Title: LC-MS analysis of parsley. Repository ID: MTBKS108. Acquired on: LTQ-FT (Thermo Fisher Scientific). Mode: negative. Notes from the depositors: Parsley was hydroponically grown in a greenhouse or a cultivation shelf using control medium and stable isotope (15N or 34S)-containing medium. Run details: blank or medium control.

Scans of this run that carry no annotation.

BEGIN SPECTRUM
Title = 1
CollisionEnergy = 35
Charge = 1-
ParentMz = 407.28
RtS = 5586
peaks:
343.44, 84 | 389.36, 999
END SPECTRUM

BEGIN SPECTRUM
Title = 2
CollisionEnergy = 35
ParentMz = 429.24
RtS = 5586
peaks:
339.36, 855 | 341.44, 707 | 357.51, 125 | 369.21, 114 | 377.36, 97 | 382.35, 179 | 384.78, 195 | 385.50, 309 |
387.89, 108 | 390.89, 109 | 393.22, 247 | 410.83, 999 | 411.60, 255 | 413.28, 190
END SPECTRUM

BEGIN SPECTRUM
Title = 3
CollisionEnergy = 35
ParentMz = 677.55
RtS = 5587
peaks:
301.69, 171 | 319.41, 202 | 440.08, 181 | 441.26, 410 | 475.39, 238 | 582.45, 353 | 609.46, 504 | 610.57, 223 |
631.33, 899 | 646.16, 182 | 659.14, 893 | 660.47, 559 | 662.28, 166 | 677.74, 999
END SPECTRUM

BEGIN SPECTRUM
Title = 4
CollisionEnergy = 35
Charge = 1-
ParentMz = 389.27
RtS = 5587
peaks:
343.32, 38 | 371.32, 999 | 372.29, 133 | 373.24, 158
END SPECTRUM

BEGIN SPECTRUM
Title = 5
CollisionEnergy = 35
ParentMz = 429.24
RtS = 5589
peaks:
235.30, 86 | 263.53, 185 | 327.19, 88 | 331.41, 126 | 337.51, 123 | 339.30, 999 | 341.27, 649 | 357.34, 256 |
375.24, 133 | 385.23, 264 | 393.44, 190 | 411.14, 637 | 412.76, 260 | 414.56, 171
END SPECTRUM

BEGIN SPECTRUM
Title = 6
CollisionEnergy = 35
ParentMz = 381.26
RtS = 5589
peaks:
241.29, 218 | 257.20, 174 | 293.24, 174 | 309.25, 178 | 310.06, 237 | 313.53, 247 | 323.09, 273 | 334.93, 580 |
337.04, 606 | 344.99, 247 | 345.78, 210 | 363.26, 999 | 364.02, 603 | 371.96, 494
END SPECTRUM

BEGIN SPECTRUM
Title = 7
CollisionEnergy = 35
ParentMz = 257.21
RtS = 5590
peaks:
100.93, 99 | 163.26, 79 | 183.23, 49 | 184.98, 111 | 195.18, 129 | 196.99, 186 | 211.21, 249 | 213.04, 228 |
222.00, 48 | 223.11, 52 | 239.00, 999 | 239.86, 115 | 242.70, 68 | 256.98, 52
END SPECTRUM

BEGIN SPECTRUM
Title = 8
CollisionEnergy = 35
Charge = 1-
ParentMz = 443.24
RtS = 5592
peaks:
243.06, 51 | 259.19, 59 | 267.33, 56 | 293.19, 54 | 324.10, 70 | 353.38, 213 | 381.35, 71 | 387.38, 999 |
389.37, 271 | 397.29, 54 | 399.35, 85 | 407.34, 158 | 415.50, 60 | 425.22, 400
END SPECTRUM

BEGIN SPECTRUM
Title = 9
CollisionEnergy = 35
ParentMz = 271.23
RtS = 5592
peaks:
152.95, 22 | 156.80, 25 | 211.02, 20 | 225.19, 868 | 226.23, 30 | 227.11, 119 | 233.12, 28 | 235.35, 106 |
240.60, 31 | 251.21, 59 | 253.24, 999 | 255.19, 25
END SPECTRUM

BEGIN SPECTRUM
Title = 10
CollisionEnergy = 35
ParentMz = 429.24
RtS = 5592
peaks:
321.30, 114 | 323.49, 159 | 325.42, 167 | 339.33, 422 | 341.36, 999 | 343.15, 177 | 355.35, 123 | 382.58, 168 |
385.38, 120 | 391.23, 144 | 393.26, 286 | 410.29, 150 | 411.31, 789 | 413.21, 387
END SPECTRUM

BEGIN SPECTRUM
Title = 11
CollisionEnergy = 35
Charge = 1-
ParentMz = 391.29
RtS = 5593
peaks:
319.60, 21 | 327.38, 205 | 337.28, 64 | 345.25, 999 | 347.25, 36 | 355.26, 33 | 373.33, 768 | 374.26, 72 |
375.38, 38
END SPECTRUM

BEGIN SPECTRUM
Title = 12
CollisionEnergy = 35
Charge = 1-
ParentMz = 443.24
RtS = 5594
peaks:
277.22, 69 | 335.48, 57 | 337.34, 65 | 353.41, 249 | 355.30, 78 | 370.44, 63 | 371.35, 92 | 387.42, 999 |
388.48, 95 | 389.36, 275 | 399.24, 52 | 407.37, 220 | 415.40, 57 | 425.25, 342
END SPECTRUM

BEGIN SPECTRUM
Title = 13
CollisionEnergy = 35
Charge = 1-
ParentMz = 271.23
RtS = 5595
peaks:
183.03, 24 | 187.16, 29 | 211.31, 39 | 225.20, 783 | 226.39, 23 | 227.16, 127 | 227.95, 33 | 235.18, 165 |
239.16, 26 | 243.58, 46 | 244.76, 24 | 251.27, 54 | 253.17, 999 | 255.17, 43
END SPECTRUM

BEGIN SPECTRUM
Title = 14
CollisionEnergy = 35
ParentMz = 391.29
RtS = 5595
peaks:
305.41, 38 | 317.12, 25 | 327.37, 153 | 329.28, 22 | 337.29, 77 | 345.28, 999 | 347.53, 30 | 357.10, 25 |
373.26, 683 | 374.30, 47 | 375.38, 38
END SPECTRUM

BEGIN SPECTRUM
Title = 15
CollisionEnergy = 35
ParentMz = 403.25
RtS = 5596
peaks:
148.96, 47 | 152.88, 127 | 241.03, 60 | 313.36, 61 | 315.33, 41 | 339.32, 378 | 357.28, 146 | 358.97, 157 |
367.13, 42 | 371.51, 39 | 376.27, 56 | 377.18, 47 | 385.19, 999 | 387.44, 635
END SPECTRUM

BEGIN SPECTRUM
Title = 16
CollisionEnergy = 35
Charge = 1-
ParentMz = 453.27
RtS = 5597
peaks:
407.31, 999 | 435.06, 57
END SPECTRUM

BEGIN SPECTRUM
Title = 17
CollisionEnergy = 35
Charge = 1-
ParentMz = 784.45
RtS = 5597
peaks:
439.34, 35 | 454.23, 999 | 455.22, 581 | 731.23, 29 | 741.29, 25 | 748.62, 93 | 749.61, 233 | 752.90, 32 |
766.93, 73 | 768.15, 23
END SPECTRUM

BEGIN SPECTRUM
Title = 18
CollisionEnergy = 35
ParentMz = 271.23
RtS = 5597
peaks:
141.13, 21 | 152.90, 23 | 208.96, 21 | 212.85, 22 | 225.21, 786 | 226.96, 206 | 227.98, 55 | 235.28, 154 |
240.84, 29 | 243.06, 36 | 251.31, 29 | 253.23, 999 | 271.44, 22
END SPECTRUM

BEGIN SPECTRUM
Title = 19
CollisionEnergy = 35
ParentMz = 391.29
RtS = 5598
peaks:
135.01, 36 | 303.88, 39 | 322.97, 46 | 327.33, 268 | 337.39, 103 | 344.78, 112 | 345.39, 999 | 347.10, 74 |
371.37, 92 | 372.70, 102 | 373.38, 747 | 374.30, 51 | 375.32, 67 | 382.44, 46
END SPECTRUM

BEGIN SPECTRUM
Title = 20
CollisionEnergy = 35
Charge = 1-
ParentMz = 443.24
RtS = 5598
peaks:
259.44, 72 | 335.44, 193 | 339.38, 61 | 353.39, 189 | 370.80, 72 | 375.04, 96 | 382.56, 55 | 387.45, 999 |
389.28, 258 | 397.04, 195 | 399.29, 161 | 407.27, 58 | 425.15, 249 | 439.53, 56
END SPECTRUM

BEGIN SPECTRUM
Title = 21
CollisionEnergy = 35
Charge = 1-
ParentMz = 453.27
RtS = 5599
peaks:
407.38, 999 | 435.09, 39
END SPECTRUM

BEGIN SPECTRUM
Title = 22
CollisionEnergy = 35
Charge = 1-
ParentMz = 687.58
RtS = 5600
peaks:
411.37, 24 | 417.13, 26 | 558.96, 31 | 641.73, 999 | 669.23, 25 | 670.21, 48 | 671.36, 94 | 672.21, 28
END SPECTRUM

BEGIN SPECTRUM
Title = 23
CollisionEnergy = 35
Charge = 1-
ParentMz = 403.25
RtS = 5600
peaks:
136.89, 46 | 153.08, 59 | 226.85, 116 | 229.25, 75 | 309.53, 45 | 323.47, 67 | 339.24, 130 | 356.97, 61 |
359.03, 114 | 382.91, 54 | 384.41, 191 | 385.27, 999 | 387.46, 520 | 402.88, 72
END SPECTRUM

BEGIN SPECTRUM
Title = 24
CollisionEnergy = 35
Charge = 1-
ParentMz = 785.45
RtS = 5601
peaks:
345.34, 25 | 439.34, 21 | 454.25, 999 | 455.32, 560 | 604.64, 29 | 701.36, 23 | 739.32, 29 | 740.77, 42 |
748.48, 151 | 749.69, 186 | 767.58, 86
END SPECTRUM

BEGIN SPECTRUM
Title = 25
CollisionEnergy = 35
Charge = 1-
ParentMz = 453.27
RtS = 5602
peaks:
407.44, 999 | 435.06, 53
END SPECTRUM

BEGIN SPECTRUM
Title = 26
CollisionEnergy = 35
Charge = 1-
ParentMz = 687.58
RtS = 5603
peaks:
641.68, 999 | 669.45, 46 | 671.16, 39 | 672.20, 23
END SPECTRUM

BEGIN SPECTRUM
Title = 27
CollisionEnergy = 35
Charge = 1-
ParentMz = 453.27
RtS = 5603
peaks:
407.49, 113 | 408.39, 999 | 435.92, 83
END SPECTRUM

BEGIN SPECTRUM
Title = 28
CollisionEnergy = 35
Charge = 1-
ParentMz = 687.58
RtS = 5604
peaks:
404.97, 51 | 427.92, 46 | 485.39, 56 | 561.31, 49 | 581.16, 95 | 590.79, 44 | 619.98, 57 | 642.27, 896 |
642.88, 999 | 654.89, 90 | 669.98, 123 | 671.14, 67 | 672.42, 45 | 679.82, 80
END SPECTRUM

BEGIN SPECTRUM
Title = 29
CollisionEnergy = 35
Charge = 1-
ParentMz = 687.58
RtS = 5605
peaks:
560.37, 25 | 622.97, 31 | 641.64, 999 | 642.27, 28 | 650.90, 37 | 669.50, 61 | 671.23, 68
END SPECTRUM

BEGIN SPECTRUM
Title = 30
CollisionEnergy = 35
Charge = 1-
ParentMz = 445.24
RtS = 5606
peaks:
271.33, 132 | 353.33, 82 | 369.39, 54 | 373.24, 72 | 381.13, 999 | 388.47, 176 | 389.38, 105 | 390.43, 59 |
391.37, 56 | 399.32, 52 | 401.57, 72 | 409.36, 111 | 426.53, 49 | 427.57, 242
END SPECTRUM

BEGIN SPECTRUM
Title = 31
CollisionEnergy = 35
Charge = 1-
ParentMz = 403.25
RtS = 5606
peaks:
149.00, 122 | 205.42, 125 | 227.35, 65 | 339.31, 603 | 341.45, 50 | 357.14, 390 | 358.90, 158 | 359.54, 48 |
360.64, 92 | 367.24, 513 | 384.84, 458 | 385.48, 999 | 387.40, 862 | 397.21, 47
END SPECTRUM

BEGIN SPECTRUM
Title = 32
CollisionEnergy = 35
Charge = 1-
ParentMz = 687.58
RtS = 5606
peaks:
340.27, 30 | 434.12, 54 | 533.36, 47 | 581.15, 122 | 620.55, 40 | 642.56, 999 | 670.61, 64 | 672.20, 37 |
673.16, 48
END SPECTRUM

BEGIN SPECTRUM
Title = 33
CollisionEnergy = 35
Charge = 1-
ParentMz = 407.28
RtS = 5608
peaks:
329.38, 30 | 343.36, 68 | 389.37, 999
END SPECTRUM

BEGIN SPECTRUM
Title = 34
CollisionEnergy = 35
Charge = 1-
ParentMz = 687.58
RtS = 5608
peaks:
581.13, 109 | 604.23, 25 | 631.71, 24 | 642.25, 509 | 642.88, 999 | 645.45, 23 | 652.31, 99 | 669.96, 140 |
670.73, 72 | 671.41, 35 | 673.28, 55 | 678.80, 45 | 679.56, 41 | 683.68, 36
END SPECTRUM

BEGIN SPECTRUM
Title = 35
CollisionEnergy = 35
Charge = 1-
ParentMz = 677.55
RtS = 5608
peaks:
353.50, 409 | 441.31, 358 | 518.68, 484 | 555.19, 329 | 606.18, 227 | 613.37, 481 | 623.59, 247 | 631.22, 659 |
634.13, 197 | 642.35, 237 | 659.50, 999 | 660.35, 311 | 661.71, 173 | 668.72, 174
END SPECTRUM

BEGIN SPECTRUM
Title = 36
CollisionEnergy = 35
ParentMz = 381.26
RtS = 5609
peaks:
221.18, 143 | 267.27, 103 | 275.44, 76 | 282.88, 155 | 287.19, 109 | 312.89, 161 | 337.28, 560 | 341.00, 73 |
343.36, 88 | 345.15, 170 | 347.51, 127 | 361.54, 112 | 363.34, 999 | 375.66, 98
END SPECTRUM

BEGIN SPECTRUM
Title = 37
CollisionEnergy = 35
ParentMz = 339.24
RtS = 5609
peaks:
170.15, 55 | 182.93, 413 | 197.11, 29 | 261.27, 33 | 271.44, 122 | 275.66, 101 | 277.62, 31 | 284.97, 120 |
295.30, 178 | 303.48, 49 | 321.22, 999 | 322.11, 76 | 323.33, 203 | 338.98, 53
END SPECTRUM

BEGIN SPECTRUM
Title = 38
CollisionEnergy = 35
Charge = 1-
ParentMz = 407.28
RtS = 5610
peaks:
329.35, 23 | 343.43, 78 | 389.33, 999
END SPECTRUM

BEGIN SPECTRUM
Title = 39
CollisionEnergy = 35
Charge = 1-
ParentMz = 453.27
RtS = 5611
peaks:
407.57, 226 | 408.38, 999 | 435.96, 81
END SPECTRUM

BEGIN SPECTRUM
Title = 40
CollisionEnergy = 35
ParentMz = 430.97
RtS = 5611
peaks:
168.88, 122 | 280.93, 250 | 282.06, 64 | 325.16, 63 | 339.29, 149 | 340.40, 222 | 341.25, 173 | 342.38, 137 |
356.52, 166 | 384.10, 92 | 386.21, 77 | 387.46, 88 | 412.81, 999 | 413.76, 116
END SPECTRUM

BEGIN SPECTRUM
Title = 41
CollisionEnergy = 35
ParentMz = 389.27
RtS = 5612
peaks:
371.32, 999 | 372.35, 107 | 373.38, 115
END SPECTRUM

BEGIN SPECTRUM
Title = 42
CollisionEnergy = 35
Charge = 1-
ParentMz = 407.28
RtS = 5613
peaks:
329.39, 27 | 343.43, 80 | 389.35, 999
END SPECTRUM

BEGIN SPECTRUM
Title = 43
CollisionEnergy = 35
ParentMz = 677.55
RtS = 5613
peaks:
391.13, 211 | 413.96, 128 | 441.37, 235 | 467.53, 219 | 577.85, 133 | 581.22, 176 | 608.81, 361 | 623.14, 220 |
630.69, 268 | 631.35, 146 | 646.32, 143 | 658.92, 669 | 659.76, 999 | 677.83, 342
END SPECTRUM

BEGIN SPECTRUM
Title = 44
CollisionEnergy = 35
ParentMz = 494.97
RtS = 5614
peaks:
407.49, 25 | 431.03, 999 | 450.40, 26 | 451.42, 41 | 456.26, 123 | 458.11, 60 | 459.17, 48 | 476.30, 51 |
477.39, 74 | 494.77, 61
END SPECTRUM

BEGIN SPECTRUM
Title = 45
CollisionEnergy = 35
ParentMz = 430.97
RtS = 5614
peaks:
169.04, 558 | 281.09, 231 | 339.35, 461 | 340.33, 249 | 341.35, 128 | 343.26, 93 | 356.68, 210 | 384.21, 110 |
386.35, 489 | 395.42, 92 | 411.11, 157 | 412.67, 999 | 413.45, 564 | 414.09, 112
END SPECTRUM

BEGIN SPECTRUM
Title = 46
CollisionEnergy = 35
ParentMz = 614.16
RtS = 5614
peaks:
377.60, 276 | 387.08, 287 | 493.32, 276 | 515.41, 312 | 530.94, 346 | 545.47, 257 | 568.22, 879 | 569.64, 343 |
570.28, 274 | 595.70, 549 | 596.48, 999 | 597.46, 477 | 599.30, 463 | 613.83, 598
END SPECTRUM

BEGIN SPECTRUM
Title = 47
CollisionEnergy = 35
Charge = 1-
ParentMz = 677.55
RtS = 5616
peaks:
318.72, 117 | 327.56, 119 | 450.66, 117 | 526.29, 195 | 544.96, 546 | 571.07, 115 | 604.96, 269 | 609.45, 268 |
631.20, 777 | 643.46, 170 | 655.84, 121 | 659.27, 893 | 660.29, 181 | 677.75, 999
END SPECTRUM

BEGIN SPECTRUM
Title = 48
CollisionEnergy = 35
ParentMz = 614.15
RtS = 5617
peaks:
427.54, 260 | 454.99, 333 | 458.23, 421 | 500.75, 388 | 552.44, 349 | 561.92, 415 | 568.13, 412 | 568.95, 251 |
570.36, 369 | 575.11, 454 | 593.28, 389 | 595.79, 626 | 596.54, 999 | 597.31, 419
END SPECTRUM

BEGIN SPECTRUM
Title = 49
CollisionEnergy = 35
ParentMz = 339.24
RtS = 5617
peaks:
182.99, 361 | 184.02, 100 | 197.01, 51 | 211.02, 36 | 243.49, 33 | 268.26, 38 | 271.21, 232 | 277.18, 50 |
285.08, 199 | 295.15, 107 | 321.23, 999 | 322.07, 58 | 323.22, 145 | 339.21, 35
END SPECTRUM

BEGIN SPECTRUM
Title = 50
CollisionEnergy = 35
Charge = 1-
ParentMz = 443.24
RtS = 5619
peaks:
243.10, 73 | 293.00, 71 | 304.99, 85 | 335.39, 92 | 337.28, 94 | 339.18, 149 | 353.39, 190 | 355.48, 94 |
387.43, 999 | 389.06, 369 | 397.32, 117 | 399.44, 150 | 407.41, 101 | 425.32, 244
END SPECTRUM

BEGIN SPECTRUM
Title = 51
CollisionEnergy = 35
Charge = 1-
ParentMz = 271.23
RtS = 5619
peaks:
199.07, 21 | 209.21, 43 | 211.16, 47 | 216.92, 34 | 225.25, 569 | 227.08, 179 | 227.87, 47 | 235.19, 155 |
253.25, 999 | 255.22, 33
END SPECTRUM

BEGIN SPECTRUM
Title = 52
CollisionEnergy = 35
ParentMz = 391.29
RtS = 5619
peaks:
278.19, 24 | 327.29, 72 | 329.39, 41 | 337.26, 98 | 345.23, 999 | 347.24, 76 | 352.13, 23 | 353.29, 26 |
373.29, 657 | 374.43, 74 | 375.07, 55
END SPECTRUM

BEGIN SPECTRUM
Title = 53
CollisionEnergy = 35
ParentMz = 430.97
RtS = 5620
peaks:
169.00, 249 | 281.13, 599 | 326.50, 80 | 339.15, 164 | 340.53, 112 | 341.42, 131 | 342.18, 85 | 359.10, 150 |
386.72, 150 | 387.83, 130 | 395.40, 94 | 399.22, 72 | 412.94, 999 | 413.90, 191
END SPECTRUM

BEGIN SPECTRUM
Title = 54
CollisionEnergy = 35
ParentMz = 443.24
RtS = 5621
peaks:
257.11, 64 | 293.04, 197 | 337.10, 110 | 339.66, 76 | 353.17, 268 | 370.93, 122 | 373.97, 72 | 387.39, 999 |
388.56, 81 | 389.38, 230 | 399.30, 193 | 423.25, 63 | 424.61, 93 | 425.25, 273
END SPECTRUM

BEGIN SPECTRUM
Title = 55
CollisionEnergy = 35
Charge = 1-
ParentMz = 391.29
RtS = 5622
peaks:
158.80, 20 | 227.05, 21 | 327.42, 136 | 337.26, 27 | 345.28, 999 | 349.15, 26 | 350.06, 24 | 371.48, 29 |
373.19, 924 | 374.33, 88 | 375.46, 77
END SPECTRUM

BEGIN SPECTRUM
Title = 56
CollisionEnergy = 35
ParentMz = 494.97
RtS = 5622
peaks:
431.12, 999 | 435.13, 22 | 451.52, 36 | 456.16, 125 | 457.42, 65 | 458.37, 120 | 459.20, 43 | 476.33, 92 |
477.29, 161 | 494.76, 32
END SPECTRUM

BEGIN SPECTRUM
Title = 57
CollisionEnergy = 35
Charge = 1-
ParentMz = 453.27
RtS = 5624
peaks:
407.35, 999 | 435.06, 49
END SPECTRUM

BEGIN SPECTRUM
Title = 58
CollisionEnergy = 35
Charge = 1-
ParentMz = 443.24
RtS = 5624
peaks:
237.04, 73 | 292.97, 134 | 311.33, 78 | 335.57, 89 | 337.29, 104 | 353.33, 226 | 355.54, 87 | 381.32, 74 |
387.40, 999 | 388.65, 92 | 389.35, 253 | 399.49, 92 | 424.41, 105 | 425.44, 193
END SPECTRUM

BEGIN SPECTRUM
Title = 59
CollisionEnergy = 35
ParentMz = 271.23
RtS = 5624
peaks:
171.24, 23 | 183.13, 20 | 197.28, 43 | 209.03, 26 | 211.37, 38 | 213.06, 22 | 225.24, 625 | 226.53, 81 |
227.28, 92 | 235.22, 109 | 243.08, 22 | 251.26, 71 | 253.20, 999 | 254.95, 24
END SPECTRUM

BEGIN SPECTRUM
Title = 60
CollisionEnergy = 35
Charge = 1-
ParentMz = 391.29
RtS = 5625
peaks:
316.77, 20 | 327.34, 200 | 337.33, 157 | 345.22, 999 | 347.11, 33 | 355.98, 25 | 357.48, 24 | 371.42, 45 |
373.31, 646 | 374.24, 45 | 375.44, 62
END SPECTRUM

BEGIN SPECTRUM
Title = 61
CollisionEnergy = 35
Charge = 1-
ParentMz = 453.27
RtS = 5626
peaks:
407.33, 999 | 435.15, 58
END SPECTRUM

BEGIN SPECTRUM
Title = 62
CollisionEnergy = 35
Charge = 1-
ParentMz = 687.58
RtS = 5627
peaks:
459.69, 22 | 641.19, 119 | 641.83, 999 | 643.24, 23 | 649.19, 22 | 653.15, 32 | 669.50, 102 | 671.24, 44 |
672.27, 33 | 674.01, 22
END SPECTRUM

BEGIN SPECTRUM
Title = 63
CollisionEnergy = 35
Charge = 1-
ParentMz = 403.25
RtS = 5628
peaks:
149.00, 82 | 299.16, 71 | 311.21, 99 | 339.36, 334 | 357.28, 134 | 359.57, 122 | 365.02, 59 | 367.16, 61 |
371.42, 69 | 380.88, 53 | 385.20, 926 | 385.88, 206 | 387.49, 999 | 403.23, 98
END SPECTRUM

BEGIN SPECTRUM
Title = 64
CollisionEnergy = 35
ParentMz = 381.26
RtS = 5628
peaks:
159.00, 109 | 169.07, 133 | 197.21, 97 | 266.79, 97 | 313.35, 203 | 319.29, 146 | 331.09, 94 | 337.51, 306 |
343.23, 72 | 345.06, 166 | 361.04, 665 | 363.16, 999 | 364.11, 383 | 365.31, 208
END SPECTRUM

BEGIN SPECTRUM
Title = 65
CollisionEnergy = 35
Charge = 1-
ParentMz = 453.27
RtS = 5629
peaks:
407.37, 999 | 435.02, 38
END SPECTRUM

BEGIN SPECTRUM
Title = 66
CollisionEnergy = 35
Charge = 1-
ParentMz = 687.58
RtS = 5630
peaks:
325.12, 21 | 338.96, 27 | 432.65, 21 | 551.48, 34 | 587.48, 43 | 619.07, 21 | 641.23, 209 | 641.86, 999 |
643.48, 28 | 649.58, 25 | 669.15, 86 | 670.75, 68 | 671.46, 25
END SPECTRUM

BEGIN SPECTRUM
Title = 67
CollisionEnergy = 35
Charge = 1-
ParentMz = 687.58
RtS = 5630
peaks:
359.04, 25 | 557.06, 24 | 581.12, 102 | 604.40, 29 | 642.70, 999 | 645.48, 58 | 647.36, 29 | 670.17, 163 |
670.96, 50 | 672.18, 78 | 673.24, 69 | 685.09, 20
END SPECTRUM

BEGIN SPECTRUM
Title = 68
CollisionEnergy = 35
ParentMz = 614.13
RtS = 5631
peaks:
449.59, 290 | 508.37, 283 | 539.81, 147 | 551.69, 130 | 554.75, 167 | 555.68, 121 | 556.31, 160 | 567.15, 345 |
567.99, 667 | 568.76, 156 | 595.69, 999 | 596.57, 387 | 597.20, 125 | 613.98, 469
END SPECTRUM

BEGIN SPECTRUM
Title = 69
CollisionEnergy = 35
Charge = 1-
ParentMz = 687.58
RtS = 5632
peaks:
404.14, 25 | 613.21, 23 | 641.65, 999 | 642.43, 22 | 665.03, 21 | 667.11, 21 | 670.18, 50 | 671.51, 23 |
672.30, 39
END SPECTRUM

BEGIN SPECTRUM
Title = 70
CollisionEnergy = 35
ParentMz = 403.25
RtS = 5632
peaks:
153.04, 66 | 210.77, 43 | 339.27, 539 | 341.17, 50 | 356.94, 208 | 359.21, 224 | 367.27, 285 | 371.54, 62 |
375.27, 40 | 384.18, 39 | 385.32, 999 | 386.06, 116 | 387.42, 885 | 403.24, 68
END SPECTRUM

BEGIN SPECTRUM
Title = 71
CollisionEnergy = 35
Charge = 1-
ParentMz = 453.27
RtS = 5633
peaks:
407.60, 167 | 408.46, 999 | 435.89, 67
END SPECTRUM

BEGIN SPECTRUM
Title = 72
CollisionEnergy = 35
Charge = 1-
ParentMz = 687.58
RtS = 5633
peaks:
281.18, 30 | 518.67, 44 | 560.42, 28 | 581.20, 48 | 592.33, 30 | 603.04, 56 | 616.88, 55 | 620.32, 22 |
629.08, 52 | 642.76, 999 | 644.22, 39 | 670.30, 109 | 672.33, 127 | 673.03, 28
END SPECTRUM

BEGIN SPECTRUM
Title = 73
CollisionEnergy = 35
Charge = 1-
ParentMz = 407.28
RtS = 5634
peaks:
329.37, 25 | 343.35, 68 | 389.36, 999
END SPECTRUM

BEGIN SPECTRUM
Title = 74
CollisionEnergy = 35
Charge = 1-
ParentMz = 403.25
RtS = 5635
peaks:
149.03, 115 | 152.97, 114 | 289.27, 75 | 339.21, 203 | 341.29, 98 | 343.41, 72 | 357.19, 89 | 359.28, 264 |
367.16, 147 | 371.39, 164 | 384.73, 188 | 385.34, 999 | 386.03, 186 | 387.41, 760
END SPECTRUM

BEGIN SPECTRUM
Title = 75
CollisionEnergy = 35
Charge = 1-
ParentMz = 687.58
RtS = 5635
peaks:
483.08, 20 | 560.54, 28 | 581.18, 115 | 597.17, 20 | 619.95, 80 | 627.44, 23 | 641.58, 102 | 642.78, 999 |
645.59, 30 | 651.87, 24 | 652.51, 105 | 665.42, 28 | 669.98, 52 | 671.20, 129
END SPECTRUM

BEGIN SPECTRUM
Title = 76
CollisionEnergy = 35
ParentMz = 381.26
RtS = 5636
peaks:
227.20, 76 | 235.94, 92 | 286.29, 85 | 295.30, 69 | 313.20, 96 | 322.76, 67 | 329.35, 85 | 335.03, 104 |
336.79, 75 | 337.46, 630 | 345.16, 176 | 361.01, 151 | 363.19, 999 | 364.13, 119
END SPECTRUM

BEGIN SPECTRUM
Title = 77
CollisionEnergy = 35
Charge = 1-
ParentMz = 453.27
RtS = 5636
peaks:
200.83, 24 | 408.41, 999 | 435.65, 42
END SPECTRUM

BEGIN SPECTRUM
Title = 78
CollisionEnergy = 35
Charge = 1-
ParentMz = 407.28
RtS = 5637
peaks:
329.42, 31 | 343.31, 69 | 389.35, 999
END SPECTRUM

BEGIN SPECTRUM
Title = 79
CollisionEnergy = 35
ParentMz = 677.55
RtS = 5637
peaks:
397.91, 597 | 572.88, 430 | 582.14, 512 | 597.22, 425 | 605.05, 455 | 612.59, 393 | 631.12, 803 | 633.41, 495 |
642.30, 394 | 654.44, 526 | 658.69, 848 | 659.58, 999 | 660.22, 381 | 674.92, 373
END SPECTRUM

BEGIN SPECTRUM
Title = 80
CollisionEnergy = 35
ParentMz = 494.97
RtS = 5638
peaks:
405.51, 33 | 431.13, 999 | 434.36, 27 | 448.65, 42 | 451.24, 25 | 456.19, 92 | 457.15, 33 | 458.23, 73 |
459.07, 29 | 476.52, 92 | 477.48, 88 | 495.10, 25
END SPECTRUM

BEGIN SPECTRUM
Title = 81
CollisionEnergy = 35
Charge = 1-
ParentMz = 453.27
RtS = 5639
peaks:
200.90, 26 | 408.24, 999 | 436.01, 42
END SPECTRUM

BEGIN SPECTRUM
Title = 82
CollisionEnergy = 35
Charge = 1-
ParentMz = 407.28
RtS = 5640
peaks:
329.33, 20 | 343.41, 101 | 389.38, 999
END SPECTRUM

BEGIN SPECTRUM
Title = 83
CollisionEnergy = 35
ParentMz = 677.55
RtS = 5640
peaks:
299.41, 354 | 403.14, 247 | 410.92, 284 | 485.82, 277 | 527.55, 400 | 630.84, 160 | 631.85, 459 | 633.14, 438 |
633.98, 146 | 640.66, 151 | 659.23, 999 | 660.10, 925 | 661.33, 207 | 667.92, 314
END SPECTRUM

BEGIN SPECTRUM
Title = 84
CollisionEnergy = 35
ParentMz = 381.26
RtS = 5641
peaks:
217.03, 125 | 231.11, 103 | 284.99, 104 | 289.40, 67 | 308.28, 69 | 312.93, 157 | 319.25, 96 | 321.20, 64 |
323.24, 273 | 337.32, 345 | 354.25, 109 | 363.20, 999 | 364.04, 213 | 366.36, 112
END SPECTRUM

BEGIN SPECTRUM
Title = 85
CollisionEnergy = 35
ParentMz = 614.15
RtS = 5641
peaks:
315.41, 185 | 339.14, 264 | 445.57, 305 | 446.86, 125 | 456.41, 143 | 499.61, 178 | 525.47, 165 | 546.02, 723 |
569.21, 292 | 569.92, 115 | 595.70, 632 | 596.49, 305 | 597.45, 170 | 613.83, 999
END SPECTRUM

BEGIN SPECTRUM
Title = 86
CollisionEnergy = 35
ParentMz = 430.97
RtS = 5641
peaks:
168.74, 154 | 281.11, 431 | 305.13, 121 | 339.22, 116 | 340.23, 142 | 341.27, 107 | 342.32, 195 | 343.15, 301 |
386.74, 185 | 387.42, 191 | 412.36, 334 | 413.07, 999 | 414.05, 113 | 421.87, 164
END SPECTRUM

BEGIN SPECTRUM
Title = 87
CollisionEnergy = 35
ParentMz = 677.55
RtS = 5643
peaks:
413.24, 235 | 440.27, 362 | 534.63, 407 | 593.00, 303 | 613.14, 725 | 631.30, 402 | 636.27, 495 | 641.40, 556 |
642.55, 305 | 645.99, 240 | 659.07, 389 | 659.68, 244 | 660.28, 999 | 677.62, 404
END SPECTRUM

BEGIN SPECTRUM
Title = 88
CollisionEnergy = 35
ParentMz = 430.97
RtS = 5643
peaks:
143.96, 88 | 168.96, 214 | 281.01, 335 | 325.24, 156 | 341.38, 79 | 342.46, 146 | 343.44, 155 | 371.33, 102 |
383.45, 89 | 387.42, 134 | 394.94, 132 | 413.06, 999 | 414.19, 129 | 430.94, 87
END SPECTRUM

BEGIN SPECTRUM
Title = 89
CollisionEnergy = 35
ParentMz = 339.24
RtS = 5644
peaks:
183.01, 357 | 184.10, 40 | 197.04, 85 | 224.95, 35 | 245.18, 24 | 271.28, 201 | 275.28, 50 | 276.94, 25 |
285.23, 130 | 289.29, 22 | 295.23, 119 | 321.24, 999 | 322.00, 60 | 323.31, 137
END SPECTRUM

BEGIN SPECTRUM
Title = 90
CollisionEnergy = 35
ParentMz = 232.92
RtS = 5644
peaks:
189.01, 23 | 214.96, 999 | 215.87, 21 | 232.95, 25
END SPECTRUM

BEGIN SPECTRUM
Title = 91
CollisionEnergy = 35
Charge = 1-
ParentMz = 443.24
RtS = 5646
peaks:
277.48, 92 | 293.04, 171 | 295.44, 90 | 353.24, 300 | 355.26, 128 | 371.41, 93 | 374.83, 122 | 387.35, 999 |
388.68, 160 | 389.38, 302 | 399.30, 216 | 407.36, 204 | 425.19, 519 | 433.65, 142
END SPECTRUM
